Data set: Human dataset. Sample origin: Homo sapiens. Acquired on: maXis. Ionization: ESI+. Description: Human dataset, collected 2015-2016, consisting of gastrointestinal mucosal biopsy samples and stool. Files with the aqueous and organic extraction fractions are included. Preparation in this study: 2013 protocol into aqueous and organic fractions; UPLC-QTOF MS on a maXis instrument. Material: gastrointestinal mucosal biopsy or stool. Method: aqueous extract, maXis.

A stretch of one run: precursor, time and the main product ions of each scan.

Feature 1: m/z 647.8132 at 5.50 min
102.053:15 110.069:53 120.078:47 129.063:9 129.100:21 130.083:18 136.073:100 147.110:25 171.109:11 173.089:14 181.100:14 201.083:15 209.099:27 230.145:13 238.124:9 248.108:13 248.155:47 258.103:10 266.120:28 282.140:14 337.154:14 337.191:22 349.199:15 365.185:26 379.175:19 394.176:9 408.227:13 436.222:20 446.252:51 447.253:14 493.240:14 523.213:9 593.314:9 594.287:11 622.281:34 623.284:10

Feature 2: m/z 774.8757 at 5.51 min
110.069:38 115.085:10 120.079:21 129.099:49 130.062:29 130.101:11 132.077:21 136.073:100 137.075:13 155.081:10 157.057:17 159.088:86 160.091:20 169.130:18 170.056:11 171.109:14 173.125:10 175.065:10 183.145:13 185.161:15 186.118:22 197.122:12 199.103:11 213.154:16 215.135:12 226.112:10 226.150:16 228.090:11 235.138:12 245.071:12 251.098:22 258.103:10 312.150:18 316.139:10 425.228:11 620.332:11

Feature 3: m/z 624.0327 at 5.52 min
289.942:1 331.954:2 351.958:1 393.969:3 413.977:2 415.971:2 455.986:2 475.993:3 477.988:5 540.005:11 541.007:1 558.016:5 622.029:100 624.032:2

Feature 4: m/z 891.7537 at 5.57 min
101.070:55 120.079:62 129.064:40 129.102:65 132.079:30 136.075:28 158.093:37 159.092:40 169.097:38 171.113:28 175.116:52 200.140:28 201.126:28 207.113:51 230.074:47 243.104:44 244.093:42 285.091:32 298.144:27 323.096:31 326.161:29 358.136:100 375.158:42 379.212:28 380.119:30 443.219:28 452.134:29 473.166:34 524.295:30 603.334:41 646.224:29 725.858:29 731.268:41 877.934:69 878.437:69 878.931:37

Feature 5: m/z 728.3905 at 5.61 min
119.046:13 120.082:22 125.069:18 129.101:27 133.068:17 136.075:37 143.114:25 159.091:18 169.101:18 171.076:14 183.148:14 185.163:82 195.115:15 200.136:15 213.159:100 214.164:14 228.134:14 230.106:17 233.125:18 235.142:57 236.145:15 243.130:17 251.120:17 253.162:17 284.139:17 296.172:15 312.225:40 315.161:18 390.207:14 399.156:16 443.260:15 491.248:23 542.237:23 572.775:15 602.039:16 698.350:14

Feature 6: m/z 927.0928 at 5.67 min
129.101:30 136.075:29 159.073:15 159.092:21 172.060:41 175.120:22 181.135:15 183.148:17 185.163:19 201.127:18 211.140:15 226.116:15 241.088:15 256.164:31 259.089:60 272.166:20 301.103:66 316.120:17 338.139:18 343.207:52 372.171:29 402.152:22 430.146:100 431.148:36 443.199:32 458.228:22 543.230:85 544.229:32 548.281:16 614.266:34 615.272:24 685.306:46 722.964:16 798.381:23 828.386:17 897.467:15

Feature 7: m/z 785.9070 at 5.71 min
102.054:42 110.071:82 120.080:26 129.102:95 159.091:44 167.082:23 169.098:25 171.113:24 185.095:36 187.070:45 195.112:58 197.128:27 198.165:25 199.177:25 201.120:49 205.079:27 213.084:33 231.095:28 239.150:23 266.154:23 267.110:30 296.191:23 313.159:32 345.197:25 357.223:24 380.189:33 467.226:36 468.221:26 543.302:29 569.814:23 596.267:38 597.268:24 618.819:37 709.348:47 710.348:46 785.907:100

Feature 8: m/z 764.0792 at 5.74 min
102.053:25 110.071:100 120.082:18 129.101:98 130.064:44 136.076:58 159.091:61 171.111:22 172.118:23 173.091:74 173.129:27 183.110:20 185.055:22 187.141:18 199.104:21 201.087:21 201.123:82 203.062:21 209.103:41 211.107:19 217.079:27 226.121:22 229.077:34 229.116:19 245.076:34 251.147:25 256.137:23 270.143:43 308.172:33 318.165:44 358.122:22 358.155:18 400.190:25 417.718:21 421.251:21 472.211:20

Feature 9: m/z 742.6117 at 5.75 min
102.057:36 110.071:67 120.080:79 121.080:24 129.066:26 129.101:75 136.074:100 159.090:78 166.066:42 169.098:24 171.111:41 173.127:25 185.166:31 186.123:25 189.090:51 199.108:28 201.122:36 203.109:25 217.082:24 226.117:26 227.111:26 231.099:33 258.107:40 261.161:25 265.128:25 268.094:27 269.121:24 282.144:56 298.210:27 318.167:50 355.181:25 402.222:25 437.724:25 446.210:28 607.339:25 644.022:29

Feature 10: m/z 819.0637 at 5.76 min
98.060:22 110.070:58 120.080:62 129.102:60 136.076:44 141.102:32 159.092:26 171.113:28 186.123:30 187.110:18 199.106:58 200.105:26 201.091:16 209.102:22 217.119:17 221.111:20 231.098:15 238.129:24 238.153:22 258.149:15 266.123:29 282.146:21 283.140:16 283.178:17 300.156:47 318.166:100 319.172:47 337.196:23 365.195:27 366.192:19 379.213:16 408.234:18 436.229:26 437.229:22 465.231:22 523.255:15

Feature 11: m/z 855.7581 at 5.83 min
101.072:30 110.072:34 115.087:24 120.079:60 121.083:19 125.070:22 129.102:100 136.077:25 159.094:44 160.093:22 171.149:30 172.068:21 173.126:19 185.162:32 195.112:31 199.076:24 199.109:52 199.144:35 200.136:21 213.087:31 215.134:21 226.126:20 227.183:20 229.119:27 244.126:25 253.113:20 260.103:19 271.168:23 311.176:19 362.211:24 413.224:20 455.208:20 672.819:53 673.327:27 754.343:23 755.346:20

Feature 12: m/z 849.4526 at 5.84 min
101.069:25 110.071:23 120.079:20 129.101:47 136.076:38 159.091:20 168.089:15 171.113:15 171.149:17 199.143:27 199.179:37 200.138:16 201.122:16 209.095:21 211.147:20 213.090:16 213.157:18 226.122:15 227.174:99 228.177:15 240.131:20 243.136:19 253.129:17 292.128:21 300.115:16 312.221:20 326.242:100 358.160:15 363.205:25 425.308:20 462.309:15 489.303:20 556.278:18 556.771:20 652.322:15 738.359:20

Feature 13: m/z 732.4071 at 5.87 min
104.058:17 120.081:82 129.066:24 129.102:74 136.074:56 155.083:26 171.109:22 173.091:23 173.126:100 175.107:21 187.144:18 197.127:18 198.084:17 201.119:22 212.103:27 215.141:23 219.131:27 226.158:22 227.101:23 241.078:18 255.146:21 269.100:22 272.163:17 283.144:19 289.156:18 326.199:17 367.148:20 381.104:17 443.190:22 490.279:22 496.323:18 514.287:19 517.273:22 595.342:17 621.686:17 622.011:19

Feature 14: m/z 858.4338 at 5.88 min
110.069:27 120.081:66 126.054:25 129.101:100 132.079:23 136.076:45 143.115:23 159.091:35 169.099:29 169.132:22 183.149:32 185.163:35 187.102:25 195.109:29 197.130:26 199.076:23 201.123:30 213.157:39 214.157:28 215.137:23 233.128:24 240.130:24 252.136:33 259.094:24 260.102:24 269.123:35 270.185:27 312.224:35 364.149:23 401.184:23 524.241:24 580.842:24 609.289:22 629.341:26 740.362:23 771.365:25

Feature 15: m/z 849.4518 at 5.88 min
103.053:20 104.054:20 110.071:22 120.081:43 129.102:100 130.046:25 136.074:30 141.072:40 143.082:19 149.070:19 155.082:21 159.092:33 169.095:21 172.108:19 173.125:19 183.148:23 185.124:18 185.167:22 187.141:20 199.144:21 207.113:19 213.084:19 226.117:29 227.176:21 235.109:21 239.114:18 240.137:18 260.110:26 326.239:20 329.188:18 340.215:21 430.893:18 568.316:21 622.019:20 646.327:18 647.382:23

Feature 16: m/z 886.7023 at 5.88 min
110.073:53 120.081:66 121.087:30 129.102:100 131.107:27 136.077:97 155.081:43 159.090:53 160.100:36 186.122:32 199.181:52 201.122:32 212.100:36 216.129:33 227.176:77 233.126:28 237.134:44 241.139:26 277.115:27 280.164:31 290.164:25 292.128:26 326.245:26 327.239:26 346.228:30 373.170:39 385.158:28 402.219:27 451.261:27 553.273:34 571.320:30 629.811:28 687.351:36 726.866:27 825.417:26 856.450:30

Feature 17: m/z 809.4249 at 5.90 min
104.051:40 110.071:32 120.081:41 129.101:100 130.050:32 130.109:33 136.074:97 148.059:48 155.083:28 157.096:28 159.089:27 169.097:36 171.063:31 171.112:27 186.123:32 188.103:28 197.163:41 199.103:32 212.105:57 213.086:28 215.136:28 226.152:28 227.099:47 228.126:32 231.124:27 243.149:30 251.108:28 277.116:28 299.172:33 379.255:31 399.218:30 420.777:34 511.275:28 607.305:35 663.382:29 676.351:29

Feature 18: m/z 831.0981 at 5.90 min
110.071:17 115.050:34 120.080:63 129.102:100 130.066:15 136.074:28 148.060:29 159.087:19 169.098:18 171.116:27 183.147:17 186.122:17 187.144:17 195.113:15 200.138:14 201.085:15 201.122:18 203.097:17 212.105:19 214.119:23 215.135:33 226.151:22 239.112:20 240.138:14 242.078:23 242.150:15 252.132:24 257.123:17 285.158:22 359.152:15 373.177:20 504.287:19 549.338:14 641.971:15 643.371:16 654.355:15

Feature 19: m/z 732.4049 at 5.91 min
110.072:46 120.080:36 129.101:100 130.104:19 136.075:39 145.097:25 148.059:22 171.111:21 187.109:19 197.126:40 199.109:29 201.081:32 201.121:32 212.102:28 213.082:23 231.096:24 240.093:25 240.136:24 241.121:19 243.184:22 245.126:19 253.094:22 263.105:21 272.165:27 283.142:19 298.174:21 318.126:23 343.199:21 396.163:19 423.187:19 425.222:19 438.206:19 443.959:21 444.713:20 485.176:24 708.342:19

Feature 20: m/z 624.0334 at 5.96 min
289.943:1 331.954:2 351.960:1 393.969:3 413.977:2 415.972:2 455.986:2 457.983:1 475.992:3 477.988:5 540.005:12 541.006:2 558.016:4 622.030:100 624.033:2

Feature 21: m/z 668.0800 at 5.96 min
110.071:15 120.080:36 129.101:15 132.098:8 136.076:14 141.067:6 159.091:21 166.083:37 173.122:10 181.104:9 192.075:11 195.074:8 201.120:11 207.113:6 209.105:22 210.104:9 214.989:7 231.110:7 239.107:7 240.131:9 245.154:8 249.123:9 253.115:15 262.134:7 280.144:11 281.143:7 286.145:7 323.172:7 337.152:7 413.972:7 421.186:7 443.687:7 478.204:7 540.007:9 622.028:100 623.034:24

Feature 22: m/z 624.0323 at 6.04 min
289.942:1 331.953:2 351.958:1 393.969:2 413.976:2 415.970:2 455.987:3 475.992:3 477.988:5 540.005:11 541.007:2 558.015:4 622.030:100 624.032:2

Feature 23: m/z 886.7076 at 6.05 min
110.070:11 119.049:11 120.080:24 121.083:13 129.101:58 136.075:49 138.059:10 147.115:12 159.090:20 171.148:15 173.127:11 187.142:12 199.142:11 199.179:91 200.181:13 213.158:17 226.153:28 227.175:100 228.180:12 246.179:10 256.137:12 263.139:14 284.125:16 312.224:13 325.222:11 326.242:58 327.243:14 397.319:10 425.309:13 471.328:19 489.303:10 578.310:36 627.325:12 642.388:11 773.430:18 774.435:13

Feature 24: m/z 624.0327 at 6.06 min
331.953:2 351.960:1 393.970:3 413.976:2 415.972:2 455.986:2 475.992:2 477.988:5 540.005:11 541.008:1 558.015:4 622.029:100 624.032:2

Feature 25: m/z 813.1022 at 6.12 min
101.072:15 102.053:12 110.071:23 120.080:73 121.082:12 127.046:13 129.101:100 136.073:34 141.068:12 148.061:33 155.082:17 159.092:12 159.114:13 171.111:17 181.097:13 183.113:12 186.088:14 186.123:17 195.079:17 197.127:14 201.124:32 215.097:13 216.102:21 217.096:13 226.116:13 226.156:18 229.138:13 244.127:13 250.116:12 261.158:12 267.146:12 295.138:14 302.104:13 384.215:12 410.162:14 535.283:20

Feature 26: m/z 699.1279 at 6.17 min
110.069:81 120.079:55 129.101:54 131.105:18 132.104:43 136.076:42 153.063:21 156.077:28 159.115:30 169.095:18 173.090:28 173.128:28 185.125:18 187.091:21 209.106:18 209.140:20 211.146:22 223.155:21 228.129:18 229.110:21 236.143:18 240.137:26 243.131:30 244.093:25 248.116:22 254.194:18 257.192:17 280.140:100 365.230:19 393.220:31 417.203:29 484.744:21 486.882:18 501.277:24 602.009:19 622.031:20

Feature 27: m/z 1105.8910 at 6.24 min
120.079:28 129.103:15 136.073:22 159.087:17 171.149:22 199.178:35 200.183:15 213.161:20 226.155:14 227.175:100 228.177:26 241.078:14 244.166:28 263.136:14 281.219:15 284.133:23 326.243:79 327.244:16 330.146:14 341.180:23 394.226:16 397.317:26 415.229:15 425.311:19 425.361:17 464.726:24 465.238:14 471.247:14 489.305:17 546.268:14 588.374:21 589.371:14 790.414:14 928.456:41 929.460:23 1029.489:14

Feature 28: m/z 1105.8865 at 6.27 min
110.071:50 120.080:30 129.102:56 136.074:40 138.053:19 147.112:15 153.101:18 158.095:22 199.179:19 204.084:17 213.161:21 226.151:19 227.175:83 228.173:28 229.099:23 230.111:17 244.168:27 245.166:17 284.146:18 326.243:100 327.242:33 341.184:16 362.214:17 376.223:16 415.237:19 425.311:27 426.309:22 444.278:16 464.730:18 489.307:17 490.307:16 561.381:18 588.362:24 714.335:18 887.498:22 928.453:24

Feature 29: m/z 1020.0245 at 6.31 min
102.051:19 120.080:41 121.087:19 129.104:40 155.080:17 157.133:100 185.127:98 186.128:20 199.175:15 201.088:17 201.121:25 215.139:31 225.119:16 226.119:20 229.122:17 231.167:21 243.135:32 256.165:16 259.101:16 272.121:21 286.180:17 297.193:18 311.135:28 312.151:19 314.172:35 315.172:24 337.151:22 354.241:15 385.211:21 427.254:30 557.268:16 592.812:16 615.315:21 631.274:16 641.343:19 928.492:16

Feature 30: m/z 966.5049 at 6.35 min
110.071:13 120.081:35 129.102:61 131.080:16 136.076:12 159.089:15 171.148:11 183.150:18 187.105:14 199.106:11 199.180:27 200.182:12 201.125:11 215.104:11 227.174:99 228.180:17 229.097:13 233.162:17 240.131:14 277.157:11 281.219:13 301.149:11 326.242:100 327.246:24 362.204:11 376.224:19 390.235:14 397.315:16 425.310:23 461.306:12 475.300:18 489.308:16 560.380:15 588.372:32 672.817:19 673.328:12

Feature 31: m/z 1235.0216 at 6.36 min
101.073:26 104.053:45 120.080:61 153.103:23 159.091:17 186.122:31 191.119:18 201.105:35 205.098:28 213.084:18 217.082:17 217.135:17 219.111:18 225.102:20 229.100:56 230.111:36 237.130:17 245.129:20 270.113:19 271.106:28 272.103:18 341.146:21 358.171:23 376.169:100 377.169:17 413.194:17 454.229:22 489.250:28 547.220:18 656.302:19 898.964:18 901.474:20 905.454:17 972.503:19 972.990:17 1136.546:20

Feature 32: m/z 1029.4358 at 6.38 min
104.052:21 110.071:14 120.080:100 129.102:20 153.103:11 159.090:21 189.088:15 191.118:18 201.070:11 201.105:44 213.084:14 217.080:20 221.128:13 229.099:38 230.114:15 237.127:15 261.161:15 262.116:11 268.093:11 270.107:12 272.107:17 279.120:11 286.102:16 312.155:12 330.167:12 341.145:29 358.167:14 376.167:46 383.135:14 400.149:15 489.251:24 588.321:12 715.386:11 754.899:17 765.411:11 780.404:14

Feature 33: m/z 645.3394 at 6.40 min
120.082:72 121.085:16 125.072:28 129.100:28 130.068:11 136.076:53 159.094:39 166.086:88 171.112:11 185.164:15 199.143:19 199.180:58 207.113:12 213.158:28 227.175:100 228.182:11 230.119:13 235.099:12 240.136:12 252.131:11 253.119:37 256.146:20 259.137:10 263.139:10 269.145:12 277.158:14 284.136:19 287.147:11 295.146:10 308.230:10 317.193:12 326.246:18 327.246:12 369.188:11 385.200:11 425.309:12

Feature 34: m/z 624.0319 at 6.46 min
289.942:1 331.953:2 351.959:2 393.970:4 413.976:2 415.972:2 455.986:3 475.992:3 477.988:5 540.006:12 541.006:2 558.016:4 622.030:100 624.033:2

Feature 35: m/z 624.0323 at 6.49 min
289.942:1 331.954:2 351.960:1 393.969:3 413.975:2 415.972:2 455.986:3 475.993:3 477.989:5 540.005:11 541.010:2 558.016:4 622.030:100 624.033:2

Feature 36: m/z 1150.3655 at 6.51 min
104.051:25 110.069:53 120.081:61 129.102:100 130.060:26 136.075:58 159.091:55 173.091:25 181.057:30 185.162:36 199.109:30 200.136:26 204.083:25 213.085:44 217.133:29 226.117:52 226.158:29 245.128:26 263.144:37 267.135:28 270.109:25 300.148:25 311.172:30 355.191:34 364.185:26 380.148:27 388.150:26 410.209:27 453.272:24 500.776:64 503.785:31 656.840:32 680.363:25 708.360:25 999.529:25 1000.532:41

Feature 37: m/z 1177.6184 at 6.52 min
104.053:25 110.072:25 120.080:62 129.100:100 136.075:49 140.070:27 173.127:37 187.112:25 187.141:22 201.106:24 203.101:28 204.092:27 212.146:27 218.136:33 226.118:42 227.098:31 243.132:30 277.127:22 284.120:28 285.129:29 298.173:23 316.188:23 341.153:29 342.195:26 356.135:23 371.160:24 411.235:26 604.295:24 617.368:24 622.026:26 649.336:29 662.259:31 696.248:23 875.463:26 1112.788:26 1158.512:27

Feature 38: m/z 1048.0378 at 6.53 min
110.071:34 120.082:73 129.102:100 136.076:66 159.092:31 166.061:20 173.091:37 173.126:28 197.129:25 201.122:21 204.085:22 212.100:35 213.091:27 215.138:29 225.097:30 227.102:23 233.074:20 237.132:27 241.083:20 244.091:24 245.080:31 246.126:25 259.106:32 330.135:21 357.161:23 399.217:30 450.739:24 457.248:22 485.761:21 500.279:20 657.099:24 768.624:25 824.439:20 866.462:20 960.476:21 999.536:26

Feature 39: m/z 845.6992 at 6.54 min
110.071:31 120.081:82 129.063:18 129.102:100 130.103:22 136.075:93 137.079:17 159.091:30 166.060:19 166.085:24 173.128:21 186.124:18 187.142:29 197.128:14 199.106:30 213.087:14 215.138:16 216.097:26 220.106:26 226.118:31 227.101:23 237.133:53 240.133:24 242.149:14 243.136:20 253.118:23 259.102:15 261.123:15 277.118:14 350.221:20 356.145:25 380.143:20 500.267:17 716.443:16 716.942:17 824.005:15

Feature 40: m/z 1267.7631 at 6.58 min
110.072:45 120.080:100 129.101:95 130.105:21 132.108:24 136.074:57 153.102:29 167.086:42 173.130:22 183.150:26 185.126:29 189.128:52 190.126:24 211.144:22 212.143:27 219.115:32 226.114:33 237.132:41 238.136:29 266.162:27 284.126:23 288.113:21 292.128:21 324.134:27 350.219:22 369.206:22 370.153:26 451.264:32 603.565:28 657.103:27 684.858:22 685.112:21 685.358:22 875.120:33 913.148:22 1258.659:24
